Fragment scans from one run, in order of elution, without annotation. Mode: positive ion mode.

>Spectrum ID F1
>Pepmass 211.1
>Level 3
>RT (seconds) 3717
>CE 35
mass	Rel. Int. (%)
162.4	22
193.2	100
193.9	30

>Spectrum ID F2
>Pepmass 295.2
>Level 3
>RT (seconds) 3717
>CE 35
mass	Rel. Int. (%)
93.1	2
125.3	2
139.1	2
153.1	3
171.0	4
241.3	2
249.2	5
251.4	3
277.3	100

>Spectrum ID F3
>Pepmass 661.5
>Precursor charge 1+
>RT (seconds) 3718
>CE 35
mass	Rel. Int. (%)
200.4	41
281.2	32
303.2	26
315.4	16
327.4	14
336.0	9
368.8	18
377.4	29
387.0	20
443.5	60
468.8	35
530.5	19
549.4	12
567.6	10
570.3	51
579.2	33
586.9	100
590.5	24
595.8	55
601.7	23
617.6	75
623.4	26
625.4	19
629.0	39
643.6	89

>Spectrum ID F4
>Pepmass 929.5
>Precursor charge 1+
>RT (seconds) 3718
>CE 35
mass	Rel. Int. (%)
498.7	100
541.8	85
576.2	75
599.7	47
698.5	38
911.3	64

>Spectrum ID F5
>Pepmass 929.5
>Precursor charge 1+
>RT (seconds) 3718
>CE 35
mass	Rel. Int. (%)
322.8	100
512.6	6
754.7	34
763.3	17
868.5	42
882.6	35
897.7	23

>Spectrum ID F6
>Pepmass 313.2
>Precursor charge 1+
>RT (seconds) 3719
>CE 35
mass	Rel. Int. (%)
277.3	3
295.2	100

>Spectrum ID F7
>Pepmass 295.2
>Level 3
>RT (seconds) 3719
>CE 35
mass	Rel. Int. (%)
139.1	2
203.1	3
241.2	3
249.2	2
259.2	7
277.3	100

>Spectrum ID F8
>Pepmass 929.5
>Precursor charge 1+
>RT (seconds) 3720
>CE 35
mass	Rel. Int. (%)
298.4	100
323.0	100
633.2	89
899.8	92

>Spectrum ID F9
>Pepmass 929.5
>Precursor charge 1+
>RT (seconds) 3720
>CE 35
mass	Rel. Int. (%)
426.4	16
439.4	14
597.2	8
817.7	20
841.5	35
871.5	17
890.2	100

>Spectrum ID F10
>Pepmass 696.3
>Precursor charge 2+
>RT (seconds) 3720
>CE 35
mass	Rel. Int. (%)
224.2	28
326.1	97
384.3	64
572.0	18
628.7	71
635.4	38
642.6	23
678.0	24
821.7	24
822.6	32
950.8	100

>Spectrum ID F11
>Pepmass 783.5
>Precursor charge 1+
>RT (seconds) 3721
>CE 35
mass	Rel. Int. (%)
245.0	5
308.9	8
341.1	100
367.7	8
457.2	74
466.3	14
633.2	45
633.9	22
650.4	22
735.2	5
764.6	22
765.4	34

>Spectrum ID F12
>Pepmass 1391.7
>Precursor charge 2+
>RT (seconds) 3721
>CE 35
mass	Rel. Int. (%)
1817.3	31
1899.3	25
1907.0	28
1913.4	41
1919.6	27
1924.8	30
1925.6	13
1927.2	10
1936.7	89
1942.0	43
1945.1	32
1948.6	12
1958.1	42
1961.4	100
1964.9	10
1970.2	10
1971.2	67
1976.0	18
1981.2	13
1982.7	28
1983.7	14
1988.8	37
1990.5	10
1994.7	69
1995.3	12
1996.3	55
1998.4	23
1999.7	12

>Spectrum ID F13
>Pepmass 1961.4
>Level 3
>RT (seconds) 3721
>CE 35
mass	Rel. Int. (%)
1808.3	5
1828.5	4
1838.6	8
1848.9	5
1867.4	5
1869.1	15
1871.4	20
1885.0	5
1886.4	14
1887.5	7
1901.2	9
1902.2	7
1906.4	20
1917.2	8
1918.5	4
1922.4	18
1924.4	5
1930.2	40
1939.5	4
1941.2	17
1942.8	7
1943.5	4
1945.4	12
1949.4	6
1950.8	10
1952.4	51
1957.8	22
1961.3	100

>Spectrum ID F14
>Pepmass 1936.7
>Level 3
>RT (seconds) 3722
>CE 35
mass	Rel. Int. (%)
778.9	4
1797.0	28
1811.9	15
1824.1	8
1839.4	5
1840.4	30
1845.9	6
1856.2	13
1869.7	12
1874.4	31
1878.5	5
1884.0	7
1886.9	5
1894.7	22
1898.8	7
1904.1	6
1907.2	4
1908.3	13
1910.0	14
1911.1	8
1914.1	64
1915.6	11
1918.8	98
1921.9	100
1926.7	10
1932.5	7
1933.6	7
1934.5	13

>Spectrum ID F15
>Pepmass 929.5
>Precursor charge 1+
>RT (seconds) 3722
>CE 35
mass	Rel. Int. (%)
569.0	54
678.2	26
723.0	36
911.5	100

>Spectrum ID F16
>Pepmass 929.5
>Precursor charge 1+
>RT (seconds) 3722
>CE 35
mass	Rel. Int. (%)
267.6	41
274.8	33
591.3	100
640.5	29
871.1	42
898.7	50
912.3	84

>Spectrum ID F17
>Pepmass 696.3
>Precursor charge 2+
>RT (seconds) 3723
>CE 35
mass	Rel. Int. (%)
366.1	28
485.3	32
521.3	39
535.6	27
583.6	23
607.9	100
628.1	56
659.1	8
660.6	62
667.5	27
675.3	45
678.4	35
679.9	36
831.9	23
835.9	27
837.7	37
845.5	23
851.7	26
860.1	66
1095.6	10
1342.7	32
1350.9	35

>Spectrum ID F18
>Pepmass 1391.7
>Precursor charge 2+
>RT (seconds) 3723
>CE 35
mass	Rel. Int. (%)
1607.5	6
1903.7	3
1911.2	3
1917.0	4
1925.5	3
1936.3	8
1937.1	3
1946.0	24
1955.1	4
1960.9	5
1963.1	9
1964.1	21
1967.4	5
1968.1	17
1970.8	4
1972.4	6
1985.1	10
1988.2	47
1989.3	100
1990.6	43
1991.8	25
1994.9	12
1997.2	34
1998.3	66
1999.1	21

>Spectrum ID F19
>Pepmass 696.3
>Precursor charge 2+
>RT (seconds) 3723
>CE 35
mass	Rel. Int. (%)
237.1	9
332.3	11
352.2	14
365.9	8
367.5	5
385.1	7
413.4	15
485.0	8
537.0	6
562.0	2
620.1	7
630.8	27
660.9	19
678.4	100
827.5	29
830.2	15
886.2	25

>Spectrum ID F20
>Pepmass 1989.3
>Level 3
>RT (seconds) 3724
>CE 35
mass	Rel. Int. (%)
1767.5	15
1870.1	7
1870.8	16
1875.6	12
1891.3	15
1892.3	10
1902.0	14
1904.5	64
1911.1	72
1921.2	9
1923.9	7
1925.0	11
1941.1	10
1942.3	63
1944.4	26
1948.3	25
1949.8	10
1956.4	14
1960.7	11
1962.3	27
1969.5	10
1970.7	24
1974.4	100
1980.3	86
1982.6	37
1983.8	8
1985.8	17
1987.7	18

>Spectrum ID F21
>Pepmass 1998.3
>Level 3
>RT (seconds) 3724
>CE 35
mass	Rel. Int. (%)
1800.0	4
1854.2	16
1859.1	4
1892.5	6
1897.3	4
1903.3	32
1921.0	7
1929.1	5
1932.9	8
1937.0	4
1938.7	5
1943.2	11
1958.1	21
1963.4	12
1967.1	12
1972.3	11
1974.6	15
1975.2	4
1977.4	4
1979.4	4
1980.6	10
1982.2	100
1985.1	35
1987.7	4
1988.4	13
1990.1	4
1990.9	54
1993.7	21

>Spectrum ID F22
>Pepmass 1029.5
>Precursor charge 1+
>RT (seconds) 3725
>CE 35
mass	Rel. Int. (%)
322.4	100
691.5	41
846.8	84
934.9	69
970.6	46

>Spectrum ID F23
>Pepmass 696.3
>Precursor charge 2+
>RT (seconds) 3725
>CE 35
mass	Rel. Int. (%)
218.0	15
281.0	30
316.1	67
367.3	9
373.4	16
548.3	100
561.5	12
593.1	18
614.4	82
625.1	26
630.4	25
664.6	17
679.0	48
679.7	10
829.6	93
991.1	44
1177.4	14

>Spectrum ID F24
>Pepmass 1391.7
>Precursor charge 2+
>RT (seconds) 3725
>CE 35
mass	Rel. Int. (%)
1866.4	29
1882.8	9
1897.4	13
1908.1	15
1910.4	12
1916.4	62
1918.0	21
1931.1	32
1932.5	25
1944.6	19
1953.7	31
1954.8	20
1959.8	12
1963.2	45
1964.2	13
1965.2	15
1966.6	100
1968.8	18
1971.2	16
1972.1	11
1977.0	70
1978.4	9
1979.8	21
1986.5	39
1990.6	27
1991.4	79
1992.4	46
1995.9	11

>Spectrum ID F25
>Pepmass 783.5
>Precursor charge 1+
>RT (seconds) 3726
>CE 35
mass	Rel. Int. (%)
245.8	11
289.6	14
330.9	30
366.6	28
387.9	66
399.4	58
439.3	63
445.2	31
455.4	23
456.9	42
457.6	56
620.7	24
632.0	22
670.8	55
685.4	39
747.7	36
754.8	100
764.6	26
765.3	87

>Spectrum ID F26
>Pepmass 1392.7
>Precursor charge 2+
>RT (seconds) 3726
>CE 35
mass	Rel. Int. (%)
1839.7	7
1896.2	7
1910.3	13
1911.0	30
1925.6	24
1943.8	11
1950.6	13
1953.7	24
1955.1	7
1956.1	12
1958.2	8
1959.3	5
1960.2	13
1965.0	22
1967.4	8
1975.8	100
1978.2	7
1979.5	7
1981.0	23
1982.0	8
1989.3	35
1990.7	17
1991.4	7
1992.5	7
1995.1	20
1996.1	5
1998.2	33
1999.1	7

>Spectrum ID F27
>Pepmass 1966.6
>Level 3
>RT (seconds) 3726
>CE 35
mass	Rel. Int. (%)
1796.7	7
1843.4	42
1860.3	5
1863.9	9
1865.8	14
1883.7	11
1887.2	5
1894.7	7
1896.0	8
1897.8	6
1899.1	7
1904.0	10
1914.4	11
1917.0	49
1919.6	15
1922.6	17
1934.6	14
1944.5	21
1947.6	79
1950.9	7
1951.6	8
1954.2	17
1955.0	51
1956.0	5
1957.1	60
1958.7	100
1962.3	6
1966.6	28

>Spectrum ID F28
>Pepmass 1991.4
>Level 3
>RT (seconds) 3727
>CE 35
mass	Rel. Int. (%)
1799.7	19
1807.9	24
1848.5	25
1861.9	34
1867.1	37
1868.6	48
1881.8	17
1890.8	24
1910.6	38
1913.7	24
1917.8	92
1922.6	32
1928.7	20
1930.4	18
1939.2	62
1942.5	33
1958.3	15
1963.5	22
1964.6	23
1968.2	50
1975.0	16
1977.1	35
1978.5	27
1980.7	92
1983.9	25
1987.8	26
1989.9	100
1991.6	63

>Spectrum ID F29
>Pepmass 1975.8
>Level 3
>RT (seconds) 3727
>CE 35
mass	Rel. Int. (%)
1784.0	6
1811.2	4
1840.9	4
1842.7	7
1850.5	10
1874.1	14
1887.4	7
1890.4	4
1901.7	26
1905.5	4
1910.7	7
1914.4	4
1927.6	38
1939.4	13
1941.1	9
1942.3	4
1946.0	17
1949.1	11
1950.4	12
1955.4	15
1956.7	13
1959.3	17
1960.4	100
1964.4	59
1965.7	13
1967.5	4
1971.4	64
1973.5	8

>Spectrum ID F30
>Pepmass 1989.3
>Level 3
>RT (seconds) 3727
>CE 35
mass	Rel. Int. (%)
1751.9	6
1772.1	9
1851.7	10
1856.2	8
1858.5	4
1889.1	8
1899.1	5
1906.9	12
1929.4	17
1933.4	6
1937.8	11
1943.5	24
1945.8	4
1948.6	30
1951.0	12
1954.9	4
1956.0	100
1959.9	5
1967.9	17
1970.4	8
1973.2	19
1974.5	11
1979.3	14
1981.7	26
1982.5	7
1983.2	11
1983.9	11
1985.3	35

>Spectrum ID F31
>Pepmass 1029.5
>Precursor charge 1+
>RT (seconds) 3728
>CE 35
mass	Rel. Int. (%)
579.1	87
715.6	21
865.0	63
999.9	100
1011.4	19

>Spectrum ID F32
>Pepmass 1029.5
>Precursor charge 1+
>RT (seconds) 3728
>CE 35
mass	Rel. Int. (%)
272.4	50
366.3	72
516.6	100

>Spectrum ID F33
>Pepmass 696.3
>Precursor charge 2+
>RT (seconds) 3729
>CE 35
mass	Rel. Int. (%)
346.1	20
352.4	8
365.0	15
367.4	45
369.1	41
384.2	9
420.5	15
506.3	9
508.0	100
510.6	9
514.2	6
529.4	17
535.4	9
570.0	10
570.9	56
579.3	45
617.1	10
660.3	76
661.4	15
678.8	69
681.7	17
779.1	62
820.8	7
829.5	49
934.7	39
960.9	46
1152.8	12
1183.1	24

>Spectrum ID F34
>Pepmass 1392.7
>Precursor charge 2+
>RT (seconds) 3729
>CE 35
mass	Rel. Int. (%)
1791.5	32
1867.5	25
1887.2	64
1893.4	21
1905.1	46
1921.1	74
1922.6	36
1926.1	98
1939.5	90
1940.3	16
1942.3	23
1945.1	86
1946.3	17
1954.0	16
1957.3	50
1959.0	13
1959.8	46
1961.4	14
1963.2	25
1964.0	38
1968.9	19
1971.9	100
1973.5	18
1975.8	30
1985.6	27
1989.2	20
1994.0	31
1997.7	40

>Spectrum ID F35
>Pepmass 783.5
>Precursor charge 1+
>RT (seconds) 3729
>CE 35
mass	Rel. Int. (%)
235.3	9
329.5	72
335.5	49
406.1	40
439.4	100
457.1	44
621.6	51
633.4	13
717.0	80
763.3	13

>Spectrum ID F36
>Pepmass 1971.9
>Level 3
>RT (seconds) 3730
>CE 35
mass	Rel. Int. (%)
1815.5	8
1867.5	12
1870.9	9
1871.9	22
1876.9	5
1915.2	5
1916.0	6
1919.4	11
1925.6	14
1929.6	17
1932.2	5
1933.5	22
1939.0	21
1942.2	14
1943.1	7
1944.5	33
1946.3	4
1947.1	5
1950.3	20
1951.1	34
1952.9	36
1954.4	100
1958.4	21
1962.0	6
1963.0	7
1965.2	7
1967.1	16
1971.7	22

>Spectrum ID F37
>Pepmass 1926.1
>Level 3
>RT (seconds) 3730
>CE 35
mass	Rel. Int. (%)
1623.1	2
1639.5	3
1675.8	4
1730.7	2
1783.6	3
1793.3	1
1795.9	3
1807.8	3
1813.9	4
1827.3	2
1831.0	4
1836.1	6
1853.7	11
1861.4	3
1862.1	2
1886.0	15
1887.0	5
1892.8	2
1894.5	2
1896.6	3
1898.6	2
1902.0	37
1907.6	4
1913.6	4
1917.3	24
1918.6	50
1921.0	2
1926.0	100

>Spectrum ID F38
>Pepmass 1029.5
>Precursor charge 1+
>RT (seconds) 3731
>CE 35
mass	Rel. Int. (%)
699.5	12
709.4	3
903.2	47
931.5	47
946.2	16
998.5	100

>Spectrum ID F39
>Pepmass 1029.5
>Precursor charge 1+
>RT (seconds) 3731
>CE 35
mass	Rel. Int. (%)
498.3	31
920.0	100
945.5	14
998.9	100

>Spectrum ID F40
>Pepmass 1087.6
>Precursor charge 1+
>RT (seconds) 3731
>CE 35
mass	Rel. Int. (%)
579.4	17
594.3	6
946.6	9
981.8	5
1001.4	6
1056.4	100

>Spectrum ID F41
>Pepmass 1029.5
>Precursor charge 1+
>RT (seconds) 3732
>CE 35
mass	Rel. Int. (%)
604.9	22
839.0	24
973.2	100
1019.1	18

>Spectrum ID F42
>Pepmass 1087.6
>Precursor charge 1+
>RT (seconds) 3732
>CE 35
mass	Rel. Int. (%)
348.5	100
405.4	8
685.5	25
752.2	41
777.6	48
965.6	7

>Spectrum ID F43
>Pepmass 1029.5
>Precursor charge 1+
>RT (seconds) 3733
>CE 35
mass	Rel. Int. (%)
816.1	46
891.3	5
965.0	100
994.9	15

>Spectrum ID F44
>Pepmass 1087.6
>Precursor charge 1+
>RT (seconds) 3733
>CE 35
mass	Rel. Int. (%)
481.0	29
789.0	61
937.0	100

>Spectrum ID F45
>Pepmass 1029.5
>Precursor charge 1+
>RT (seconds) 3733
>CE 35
mass	Rel. Int. (%)
446.3	9
860.3	24
935.4	100
951.6	19
972.9	5
995.5	52

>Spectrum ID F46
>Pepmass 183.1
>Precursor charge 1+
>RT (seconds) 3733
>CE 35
mass	Rel. Int. (%)
128.9	10
146.9	53
164.9	100

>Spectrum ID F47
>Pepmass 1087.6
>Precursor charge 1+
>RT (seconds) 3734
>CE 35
mass	Rel. Int. (%)
439.9	100
605.2	24

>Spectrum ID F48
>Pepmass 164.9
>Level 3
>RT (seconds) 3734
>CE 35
mass	Rel. Int. (%)
128.9	21
146.8	100

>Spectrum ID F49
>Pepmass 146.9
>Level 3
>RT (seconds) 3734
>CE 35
mass	Rel. Int. (%)
68.9	100
82.8	3
102.9	8
111.1	9
128.9	12

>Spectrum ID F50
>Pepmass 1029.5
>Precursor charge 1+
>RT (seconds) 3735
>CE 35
mass	Rel. Int. (%)
588.4	7
803.0	5
938.4	100
987.8	18
996.7	20
1009.4	5

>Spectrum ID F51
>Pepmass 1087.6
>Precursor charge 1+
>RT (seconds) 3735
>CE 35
mass	Rel. Int. (%)
372.8	24
392.4	15
711.5	6
741.7	62
901.8	18
994.1	100
1070.6	7

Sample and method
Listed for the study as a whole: food metagenome, blank sample
MS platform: LTQ-FT (Thermo Fisher Scientific)
Sample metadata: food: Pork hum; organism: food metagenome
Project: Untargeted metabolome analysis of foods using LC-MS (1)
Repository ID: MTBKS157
